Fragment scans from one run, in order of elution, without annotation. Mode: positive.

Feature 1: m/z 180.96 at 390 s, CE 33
{"mz": [132.11, 133.08, 134.08, 135.01, 148.89, 160.98, 162.18, 163.06, 164.22],
 "intensity": [5, 73, 100, 20, 8, 3, 9, 29, 2]}

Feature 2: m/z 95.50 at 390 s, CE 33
{"mz": [94.87, 95.88],
 "intensity": [100, 93]}

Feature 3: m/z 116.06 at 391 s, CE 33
{"mz": [83.87, 96.85, 97.97, 115.89],
 "intensity": [100, 6, 2, 80]}

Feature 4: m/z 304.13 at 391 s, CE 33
{"mz": [199.06, 286.29, 286.90],
 "intensity": [21, 21, 100]}

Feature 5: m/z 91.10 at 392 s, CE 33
{"mz": [89.93, 90.88],
 "intensity": [100, 24]}

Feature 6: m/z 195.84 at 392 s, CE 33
{"mz": [163.83, 181.62],
 "intensity": [100, 4]}

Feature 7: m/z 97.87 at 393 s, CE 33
{"mz": [54.94, 68.90, 97.93],
 "intensity": [1, 2, 100]}

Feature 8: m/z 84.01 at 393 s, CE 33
{"mz": [55.03, 83.85],
 "intensity": [1, 100]}

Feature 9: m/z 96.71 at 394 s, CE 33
{"mz": [68.90, 96.87],
 "intensity": [1, 100]}

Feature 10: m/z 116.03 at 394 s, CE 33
{"mz": [83.85, 86.90, 96.85, 97.97, 115.85],
 "intensity": [100, 2, 7, 2, 78]}

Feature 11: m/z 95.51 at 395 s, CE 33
{"mz": [94.91, 95.92],
 "intensity": [100, 85]}

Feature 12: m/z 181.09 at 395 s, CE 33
{"mz": [132.05, 133.02, 134.01, 134.98, 148.94, 162.03, 162.99, 164.08],
 "intensity": [4, 60, 100, 22, 10, 7, 21, 3]}

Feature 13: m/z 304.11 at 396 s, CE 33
{"mz": [199.10, 286.23, 286.88],
 "intensity": [20, 14, 100]}

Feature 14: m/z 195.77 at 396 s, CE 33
{"mz": [163.91, 181.58],
 "intensity": [100, 4]}

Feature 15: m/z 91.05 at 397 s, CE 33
{"mz": [61.89, 90.97],
 "intensity": [4, 100]}

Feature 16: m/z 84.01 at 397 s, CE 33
{"mz": [83.87],
 "intensity": [100]}

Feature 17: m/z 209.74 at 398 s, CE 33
{"mz": [133.93, 134.97, 163.89, 174.96, 177.83, 190.99, 192.26, 193.05, 195.82],
 "intensity": [4, 3, 6, 2, 100, 5, 7, 29, 5]}

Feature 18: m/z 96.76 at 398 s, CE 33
{"mz": [55.00, 68.89, 96.82],
 "intensity": [1, 1, 100]}

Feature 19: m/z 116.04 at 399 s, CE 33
{"mz": [83.89, 86.87, 96.89, 97.81, 115.92],
 "intensity": [100, 2, 7, 2, 94]}

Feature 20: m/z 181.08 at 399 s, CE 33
{"mz": [132.19, 133.14, 134.01, 135.02, 148.93, 160.91, 161.96, 163.06, 163.98],
 "intensity": [6, 67, 100, 23, 14, 3, 6, 28, 3]}

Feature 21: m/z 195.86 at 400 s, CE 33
{"mz": [163.85, 181.61],
 "intensity": [100, 5]}

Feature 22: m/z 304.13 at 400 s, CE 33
{"mz": [199.01, 285.47, 286.75],
 "intensity": [17, 3, 100]}

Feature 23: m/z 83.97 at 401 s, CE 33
{"mz": [83.90],
 "intensity": [100]}

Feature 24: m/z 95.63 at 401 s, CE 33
{"mz": [94.82, 95.89],
 "intensity": [100, 84]}

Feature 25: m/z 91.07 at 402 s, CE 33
{"mz": [89.94, 90.89],
 "intensity": [100, 30]}

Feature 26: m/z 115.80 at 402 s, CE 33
{"mz": [69.95, 83.87, 86.87, 96.86, 97.88, 115.83],
 "intensity": [3, 100, 3, 12, 2, 78]}

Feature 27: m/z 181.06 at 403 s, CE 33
{"mz": [131.91, 133.03, 133.98, 135.00, 148.90, 160.95, 162.00, 163.05, 164.01],
 "intensity": [3, 60, 100, 23, 16, 3, 7, 29, 4]}

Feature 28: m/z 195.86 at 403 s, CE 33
{"mz": [163.15, 164.01, 177.18, 178.10, 181.66],
 "intensity": [8, 100, 2, 2, 4]}

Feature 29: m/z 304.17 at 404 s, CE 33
{"mz": [199.12, 285.34, 286.44, 287.05],
 "intensity": [24, 4, 47, 100]}

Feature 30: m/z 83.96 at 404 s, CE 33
{"mz": [84.01],
 "intensity": [100]}

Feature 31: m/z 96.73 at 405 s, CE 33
{"mz": [67.92, 77.95, 78.88, 96.85],
 "intensity": [1, 1, 1, 100]}

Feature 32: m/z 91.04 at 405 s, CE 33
{"mz": [61.95, 90.88],
 "intensity": [3, 100]}

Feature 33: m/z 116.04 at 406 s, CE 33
{"mz": [83.84, 86.92, 87.89, 96.77, 97.97, 116.00],
 "intensity": [100, 3, 2, 11, 3, 77]}

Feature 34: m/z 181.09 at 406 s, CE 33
{"mz": [132.00, 132.99, 133.93, 135.01, 136.05, 149.03, 160.81, 161.93, 162.99, 164.03],
 "intensity": [3, 62, 100, 25, 2, 14, 3, 7, 29, 4]}

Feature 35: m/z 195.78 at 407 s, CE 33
{"mz": [163.14, 163.98, 177.01, 178.06, 181.78],
 "intensity": [14, 100, 3, 3, 5]}

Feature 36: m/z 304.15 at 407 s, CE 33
{"mz": [199.05, 286.15, 287.01],
 "intensity": [16, 17, 100]}

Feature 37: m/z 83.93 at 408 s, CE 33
{"mz": [83.04, 83.89],
 "intensity": [2, 100]}

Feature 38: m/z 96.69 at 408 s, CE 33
{"mz": [78.84, 96.92],
 "intensity": [2, 100]}

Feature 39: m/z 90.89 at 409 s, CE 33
{"mz": [61.94, 72.91, 90.96],
 "intensity": [3, 3, 100]}

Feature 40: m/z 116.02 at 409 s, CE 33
{"mz": [83.97, 86.89, 87.94, 96.84, 97.77, 115.96],
 "intensity": [100, 4, 3, 15, 3, 83]}

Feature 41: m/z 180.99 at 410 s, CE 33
{"mz": [132.13, 133.08, 134.10, 135.07, 148.93, 160.94, 162.11, 163.02, 164.15],
 "intensity": [5, 66, 100, 21, 9, 3, 6, 30, 3]}

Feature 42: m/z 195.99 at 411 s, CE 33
{"mz": [163.06, 163.92, 177.25, 178.00, 178.88, 181.64],
 "intensity": [13, 100, 4, 4, 2, 5]}

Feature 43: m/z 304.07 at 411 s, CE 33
{"mz": [110.95, 199.16, 285.45, 286.49, 287.14],
 "intensity": [2, 28, 5, 51, 100]}

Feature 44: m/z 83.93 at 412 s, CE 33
{"mz": [83.44, 84.05],
 "intensity": [6, 100]}

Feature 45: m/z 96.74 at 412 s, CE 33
{"mz": [69.03, 78.80, 97.04],
 "intensity": [1, 2, 100]}

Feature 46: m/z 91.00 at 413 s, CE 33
{"mz": [72.86, 73.96, 90.91],
 "intensity": [5, 3, 100]}

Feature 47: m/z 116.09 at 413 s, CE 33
{"mz": [69.91, 83.83, 86.82, 87.92, 96.83, 97.83, 115.99],
 "intensity": [2, 100, 4, 2, 14, 4, 74]}

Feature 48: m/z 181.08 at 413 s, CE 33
{"mz": [131.92, 132.91, 133.97, 134.98, 148.94, 160.86, 161.94, 162.88, 164.01],
 "intensity": [4, 61, 100, 24, 6, 2, 6, 25, 3]}

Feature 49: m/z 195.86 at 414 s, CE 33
{"mz": [149.07, 163.10, 163.90, 167.09, 177.23, 178.01, 179.03, 181.75],
 "intensity": [2, 39, 100, 2, 14, 12, 7, 6]}

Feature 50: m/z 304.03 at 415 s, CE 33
{"mz": [199.14, 286.78],
 "intensity": [20, 100]}

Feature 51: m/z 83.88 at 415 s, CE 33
{"mz": [83.97],
 "intensity": [100]}

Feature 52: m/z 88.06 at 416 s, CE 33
{"mz": [59.90, 70.99, 87.81],
 "intensity": [1, 1, 100]}

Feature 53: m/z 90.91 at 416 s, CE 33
{"mz": [71.95, 73.03, 90.93],
 "intensity": [2, 5, 100]}

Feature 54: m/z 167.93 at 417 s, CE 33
{"mz": [83.78, 121.09, 121.97, 123.10, 134.72, 139.02, 139.88, 148.95, 149.98, 151.04],
 "intensity": [38, 39, 14, 8, 11, 14, 20, 29, 100, 46]}

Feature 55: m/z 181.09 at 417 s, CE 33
{"mz": [132.98, 134.07, 135.03, 136.02, 148.94, 162.10, 163.02, 164.17],
 "intensity": [62, 100, 25, 2, 4, 7, 25, 3]}

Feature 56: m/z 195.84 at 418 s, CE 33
{"mz": [134.02, 149.06, 162.94, 163.96, 166.90, 168.05, 177.21, 178.08, 179.10, 181.69],
 "intensity": [5, 6, 64, 100, 7, 4, 37, 32, 17, 4]}

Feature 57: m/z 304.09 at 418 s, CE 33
{"mz": [199.02, 285.28, 286.77],
 "intensity": [16, 3, 100]}

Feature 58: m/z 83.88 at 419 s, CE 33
{"mz": [83.19, 83.83],
 "intensity": [2, 100]}

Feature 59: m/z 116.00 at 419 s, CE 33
{"mz": [69.83, 83.91, 86.91, 88.02, 96.89, 97.83, 98.90, 115.95],
 "intensity": [2, 100, 4, 2, 9, 2, 2, 78]}

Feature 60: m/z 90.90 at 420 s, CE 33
{"mz": [72.98, 90.85],
 "intensity": [4, 100]}

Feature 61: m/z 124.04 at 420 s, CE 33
{"mz": [67.79, 94.93, 106.04, 106.95, 123.86],
 "intensity": [9, 2, 7, 100, 86]}

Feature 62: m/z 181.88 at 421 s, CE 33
{"mz": [132.95, 133.93, 135.01, 136.05, 162.01, 163.01, 163.93],
 "intensity": [48, 100, 40, 5, 3, 5, 10]}

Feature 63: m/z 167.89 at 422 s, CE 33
{"mz": [83.81, 84.88, 121.00, 122.06, 134.90, 138.93, 139.94, 149.06, 149.97, 151.16],
 "intensity": [80, 14, 43, 15, 7, 16, 29, 40, 100, 59]}

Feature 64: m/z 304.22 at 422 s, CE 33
{"mz": [199.05, 286.86],
 "intensity": [15, 100]}

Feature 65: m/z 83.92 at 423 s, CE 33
{"mz": [83.94],
 "intensity": [100]}

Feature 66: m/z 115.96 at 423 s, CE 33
{"mz": [69.77, 83.91, 86.93, 88.02, 96.83, 97.93, 116.01],
 "intensity": [2, 100, 4, 3, 8, 3, 74]}

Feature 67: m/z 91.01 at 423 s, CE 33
{"mz": [61.89, 90.98],
 "intensity": [4, 100]}

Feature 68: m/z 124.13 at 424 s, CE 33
{"mz": [67.83, 94.89, 106.11, 106.95, 123.86],
 "intensity": [8, 2, 6, 100, 73]}

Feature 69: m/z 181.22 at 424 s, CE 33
{"mz": [132.89, 134.00, 134.97, 135.95, 160.83, 161.99, 162.95, 163.96],
 "intensity": [59, 100, 33, 4, 3, 7, 20, 3]}

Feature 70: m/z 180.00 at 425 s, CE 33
{"mz": [131.92, 132.86, 134.00, 135.02, 146.95, 150.94, 152.09, 160.92, 161.98, 162.94],
 "intensity": [14, 63, 60, 18, 8, 10, 5, 16, 27, 100]}

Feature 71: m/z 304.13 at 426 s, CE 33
{"mz": [199.09, 285.42, 286.77],
 "intensity": [16, 3, 100]}

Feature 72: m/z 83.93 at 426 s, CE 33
{"mz": [83.92],
 "intensity": [100]}

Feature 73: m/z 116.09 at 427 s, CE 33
{"mz": [83.85, 86.89, 88.00, 96.93, 97.87, 98.89, 115.94],
 "intensity": [100, 3, 2, 6, 2, 2, 74]}

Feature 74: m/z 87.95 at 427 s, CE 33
{"mz": [86.84, 87.90],
 "intensity": [10, 100]}

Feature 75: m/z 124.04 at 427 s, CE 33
{"mz": [67.84, 95.05, 105.94, 106.85, 123.91],
 "intensity": [10, 2, 6, 100, 77]}

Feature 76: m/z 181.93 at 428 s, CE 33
{"mz": [132.98, 133.94, 135.00, 136.01, 160.88, 161.99, 163.04, 163.91, 165.04],
 "intensity": [51, 100, 38, 6, 2, 3, 6, 21, 3]}

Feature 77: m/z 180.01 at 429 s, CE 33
{"mz": [131.97, 132.94, 133.92, 135.00, 146.95, 151.05, 152.03, 161.00, 161.99, 163.04],
 "intensity": [10, 74, 67, 20, 6, 11, 6, 22, 28, 100]}

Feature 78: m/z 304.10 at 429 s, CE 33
{"mz": [198.96, 285.49, 286.84],
 "intensity": [16, 5, 100]}

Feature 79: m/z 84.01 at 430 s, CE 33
{"mz": [83.79],
 "intensity": [100]}

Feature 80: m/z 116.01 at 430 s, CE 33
{"mz": [83.79, 86.80, 87.91, 97.01, 97.96, 98.97, 115.90],
 "intensity": [100, 3, 3, 7, 3, 2, 74]}

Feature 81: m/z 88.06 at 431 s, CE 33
{"mz": [86.93, 87.91],
 "intensity": [8, 100]}

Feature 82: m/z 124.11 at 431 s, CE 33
{"mz": [67.84, 94.93, 106.15, 106.95, 123.88],
 "intensity": [8, 2, 8, 100, 81]}

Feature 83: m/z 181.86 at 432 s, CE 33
{"mz": [132.94, 134.03, 134.93, 135.95, 161.08, 161.96, 162.92, 163.84],
 "intensity": [46, 100, 38, 5, 2, 3, 6, 20]}

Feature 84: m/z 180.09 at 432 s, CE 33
{"mz": [132.09, 133.05, 134.11, 135.06, 150.92, 152.01, 161.00, 162.08, 163.03, 180.02],
 "intensity": [13, 92, 100, 29, 10, 5, 16, 29, 100, 4]}

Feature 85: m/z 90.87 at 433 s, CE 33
{"mz": [60.91, 61.93, 71.94, 72.97, 74.00, 90.97],
 "intensity": [1, 2, 2, 4, 1, 100]}

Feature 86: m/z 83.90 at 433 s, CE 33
{"mz": [83.92],
 "intensity": [100]}

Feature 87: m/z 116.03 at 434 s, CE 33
{"mz": [83.89, 86.89, 96.90, 97.88, 115.98],
 "intensity": [100, 4, 7, 2, 74]}

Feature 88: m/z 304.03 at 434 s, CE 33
{"mz": [199.09, 285.22, 286.79],
 "intensity": [16, 3, 100]}

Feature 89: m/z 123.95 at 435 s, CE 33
{"mz": [67.88, 94.98, 105.85, 106.89, 123.95],
 "intensity": [8, 2, 6, 100, 72]}

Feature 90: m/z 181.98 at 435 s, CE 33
{"mz": [133.02, 133.89, 134.94, 136.04, 161.05, 161.91, 163.19, 163.92, 164.90, 180.08],
 "intensity": [48, 100, 38, 6, 2, 3, 8, 30, 3, 2]}

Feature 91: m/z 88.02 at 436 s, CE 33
{"mz": [86.88, 87.88],
 "intensity": [9, 100]}

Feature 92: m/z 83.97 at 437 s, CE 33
{"mz": [83.81],
 "intensity": [100]}

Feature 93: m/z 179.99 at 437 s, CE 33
{"mz": [122.99, 132.07, 133.00, 134.04, 135.02, 151.01, 152.09, 160.91, 162.06, 162.98],
 "intensity": [5, 18, 79, 73, 24, 11, 5, 24, 40, 100]}

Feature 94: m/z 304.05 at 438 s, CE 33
{"mz": [198.42, 199.12, 285.13, 286.26, 286.96],
 "intensity": [3, 17, 4, 22, 100]}

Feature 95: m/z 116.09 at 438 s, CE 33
{"mz": [83.83, 87.00, 87.93, 96.80, 97.86, 115.96],
 "intensity": [100, 3, 2, 9, 3, 69]}

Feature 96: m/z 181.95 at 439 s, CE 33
{"mz": [133.03, 134.09, 135.03, 136.00, 162.11, 163.16, 163.88, 165.11],
 "intensity": [53, 100, 38, 5, 3, 9, 29, 2]}

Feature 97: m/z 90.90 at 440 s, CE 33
{"mz": [72.95, 90.89],
 "intensity": [8, 100]}

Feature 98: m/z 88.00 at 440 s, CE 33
{"mz": [86.85, 87.87],
 "intensity": [11, 100]}

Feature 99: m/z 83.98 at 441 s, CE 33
{"mz": [83.95],
 "intensity": [100]}

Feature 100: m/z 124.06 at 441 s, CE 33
{"mz": [67.83, 78.84, 95.11, 105.84, 106.88, 123.90],
 "intensity": [8, 2, 2, 5, 100, 61]}

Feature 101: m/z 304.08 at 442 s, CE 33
{"mz": [111.00, 199.10, 285.08, 286.24, 286.96],
 "intensity": [2, 18, 4, 17, 100]}

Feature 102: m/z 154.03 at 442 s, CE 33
{"mz": [107.01, 108.96, 124.90, 125.86, 134.96, 135.84, 136.95, 153.96],
 "intensity": [3, 3, 5, 2, 14, 100, 4, 3]}

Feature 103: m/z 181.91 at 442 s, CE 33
{"mz": [133.06, 134.10, 135.00, 136.08, 162.02, 163.22, 163.90, 165.13],
 "intensity": [49, 100, 36, 5, 3, 10, 26, 3]}

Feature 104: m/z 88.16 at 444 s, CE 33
{"mz": [68.96, 70.04, 71.01, 87.86],
 "intensity": [1, 1, 1, 100]}

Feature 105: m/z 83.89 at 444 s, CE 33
{"mz": [83.05, 83.89],
 "intensity": [2, 100]}

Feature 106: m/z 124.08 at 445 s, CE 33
{"mz": [67.85, 78.88, 94.89, 106.07, 106.92, 123.94],
 "intensity": [9, 3, 5, 7, 100, 79]}

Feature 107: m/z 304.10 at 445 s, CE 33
{"mz": [199.12, 286.40, 287.05],
 "intensity": [22, 45, 100]}

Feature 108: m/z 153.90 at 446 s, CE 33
{"mz": [94.90, 106.83, 108.88, 124.98, 125.94, 135.04, 135.84, 136.87, 154.05],
 "intensity": [2, 4, 4, 6, 3, 26, 100, 4, 4]}

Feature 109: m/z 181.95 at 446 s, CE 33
{"mz": [133.03, 134.06, 135.09, 136.09, 160.99, 162.06, 163.12, 163.91, 165.03],
 "intensity": [50, 100, 37, 6, 2, 3, 8, 30, 3]}

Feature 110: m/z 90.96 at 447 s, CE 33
{"mz": [62.00, 72.90, 91.01],
 "intensity": [1, 8, 100]}

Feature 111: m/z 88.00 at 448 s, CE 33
{"mz": [86.94, 88.01],
 "intensity": [14, 100]}

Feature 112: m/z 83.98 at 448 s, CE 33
{"mz": [83.82],
 "intensity": [100]}

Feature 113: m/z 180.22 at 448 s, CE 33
{"mz": [122.96, 132.45, 133.11, 134.05, 134.99, 151.05, 160.93, 162.06, 163.03, 180.00],
 "intensity": [2, 16, 59, 100, 20, 3, 7, 19, 53, 2]}

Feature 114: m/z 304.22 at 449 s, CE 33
{"mz": [199.06, 285.33, 286.86],
 "intensity": [15, 3, 100]}

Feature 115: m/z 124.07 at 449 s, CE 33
{"mz": [56.86, 68.00, 95.04, 105.98, 106.88, 123.96],
 "intensity": [2, 7, 3, 6, 100, 74]}

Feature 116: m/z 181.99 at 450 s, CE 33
{"mz": [133.01, 133.99, 134.97, 136.06, 161.94, 163.20, 163.97, 164.96],
 "intensity": [49, 100, 39, 5, 4, 6, 23, 3]}

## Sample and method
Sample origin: Nicotiana tabacum
Run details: material: leaf; strain: White Burley; method: LC-MS positive ion mode, Thermo LTQ
Data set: M-CMV infected Nicotiana tabacum
